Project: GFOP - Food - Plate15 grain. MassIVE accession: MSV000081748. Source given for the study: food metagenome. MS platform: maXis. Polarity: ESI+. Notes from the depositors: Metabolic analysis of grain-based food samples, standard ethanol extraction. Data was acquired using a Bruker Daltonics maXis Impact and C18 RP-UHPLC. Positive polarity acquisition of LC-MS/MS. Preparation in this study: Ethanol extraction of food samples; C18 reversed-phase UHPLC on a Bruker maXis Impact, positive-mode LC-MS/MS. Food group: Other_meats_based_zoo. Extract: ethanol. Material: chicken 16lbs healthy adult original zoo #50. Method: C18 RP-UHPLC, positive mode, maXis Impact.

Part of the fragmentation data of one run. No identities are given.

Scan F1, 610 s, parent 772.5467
ProductMz: 108.0860; 117.0903; 175.1319; 184.0736; 185.0769; 186.1229; 337.2740; 389.2518; 447.2966; 505.3335; 599.5043; 600.5018; 601.5250; 621.4179; 628.5342; 738.5144; 770.5719; 772.5479
height: 3; 5; 4; 100; 7; 3; 4; 3; 3; 2; 16; 5; 2; 3; 3; 2; 5; 13

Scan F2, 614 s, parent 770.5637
ProductMz: 108.0851; 117.0908; 137.1071; 175.1315; 184.0727; 185.0744; 195.0029; 233.1722; 263.2350; 337.2718; 599.5027; 600.5076; 601.5090; 621.4202; 627.5345; 628.5381; 737.5032; 770.5618
height: 4; 7; 5; 5; 100; 7; 6; 4; 5; 5; 26; 11; 4; 5; 9; 5; 3; 6

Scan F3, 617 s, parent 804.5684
ProductMz: 115.0776; 117.0916; 146.9826; 157.1221; 175.1311; 184.0737; 185.0765; 447.2882; 505.3373; 563.3804; 564.3854; 621.4183; 621.4787; 659.5964; 660.6012; 679.4592; 737.5031; 745.4805
height: 5; 10; 8; 7; 15; 100; 8; 11; 13; 8; 6; 10; 7; 6; 7; 6; 5; 10

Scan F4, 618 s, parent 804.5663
ProductMz: 117.0912; 146.9825; 175.1332; 184.0733; 185.0768; 233.1736; 371.2382; 389.2509; 447.2922; 505.3401; 563.3762; 621.4179; 621.4926; 659.6038; 660.6006; 661.6069; 745.4774; 802.6098
height: 10; 6; 5; 100; 5; 9; 5; 8; 5; 11; 8; 8; 7; 4; 11; 6; 6; 4

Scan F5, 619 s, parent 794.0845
ProductMz: 108.0856; 117.0907; 137.1093; 157.1192; 175.1337; 184.0736; 185.0759; 195.0027; 233.1771; 335.2609; 599.5081; 600.5012; 621.4863; 651.5367; 652.5378; 780.5577; 791.6411; 792.5528
height: 7; 17; 5; 12; 15; 93; 7; 100; 6; 9; 11; 6; 13; 38; 22; 8; 6; 6

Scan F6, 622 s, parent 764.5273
ProductMz: 117.0904; 175.1323; 184.0729; 195.0026; 380.2462; 409.2654; 438.2873; 447.2942; 457.2344; 467.3072; 467.8120; 496.3274; 525.3515; 563.3753; 621.4194; 679.4598; 737.5037; 764.5241
height: 10; 7; 9; 6; 7; 9; 9; 9; 7; 10; 6; 11; 9; 6; 7; 6; 6; 100

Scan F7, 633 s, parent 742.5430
ProductMz: 115.0749; 117.0903; 175.1339; 184.0729; 262.2499; 306.2791; 307.2816; 308.2944; 309.2969; 313.2735; 337.2734; 338.2790; 339.2874; 433.2351; 434.2356; 573.4883; 599.4980; 601.5150
height: 18; 26; 15; 44; 14; 100; 29; 86; 18; 19; 40; 14; 25; 21; 22; 12; 16; 21

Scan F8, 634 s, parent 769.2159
ProductMz: 108.0849; 115.0736; 117.0897; 157.1211; 166.1271; 175.1335; 184.0729; 195.0033; 233.1735; 337.2737; 433.2323; 447.2921; 457.2372; 599.5058; 600.5068; 624.5073; 679.4576; 765.5271
height: 45; 20; 50; 22; 19; 29; 100; 26; 30; 24; 34; 18; 26; 43; 18; 21; 18; 28

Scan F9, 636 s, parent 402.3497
ProductMz: 109.0655; 121.0661; 123.0458; 136.0515; 137.0590; 138.0663; 139.0715; 149.0596; 149.0957; 150.0675; 151.0746; 163.0754; 164.0831; 177.0908; 178.0947; 191.1089; 192.1163; 402.3494
height: 7; 6; 4; 33; 100; 37; 6; 6; 4; 17; 3; 11; 3; 76; 10; 6; 4; 49

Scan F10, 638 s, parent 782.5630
ProductMz: 117.0920; 175.1335; 184.0731; 185.0764; 389.2505; 409.2655; 438.2879; 447.2933; 467.3086; 467.8126; 496.3303; 496.8281; 505.3336; 525.3493; 554.3691; 563.3768; 737.4966; 782.5695
height: 4; 4; 100; 8; 3; 4; 4; 4; 5; 4; 5; 4; 3; 4; 3; 3; 5; 9

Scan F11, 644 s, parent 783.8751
ProductMz: 117.0905; 184.0734; 380.2475; 409.2693; 438.2864; 438.7897; 447.2951; 467.3079; 467.8103; 496.3289; 496.8295; 505.3346; 525.3490; 583.3929; 621.4207; 679.4604; 737.5020; 783.8738
height: 11; 98; 7; 12; 11; 6; 10; 11; 8; 12; 6; 6; 7; 7; 8; 7; 9; 100

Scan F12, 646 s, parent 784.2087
ProductMz: 117.0915; 175.1341; 184.0733; 186.1238; 380.2445; 409.2684; 438.2871; 467.3099; 467.8097; 496.3289; 505.3370; 525.3511; 554.3690; 621.4196; 679.4599; 737.5046; 782.5709; 784.2079
height: 9; 9; 86; 9; 9; 14; 18; 13; 9; 19; 10; 14; 9; 9; 10; 12; 14; 100
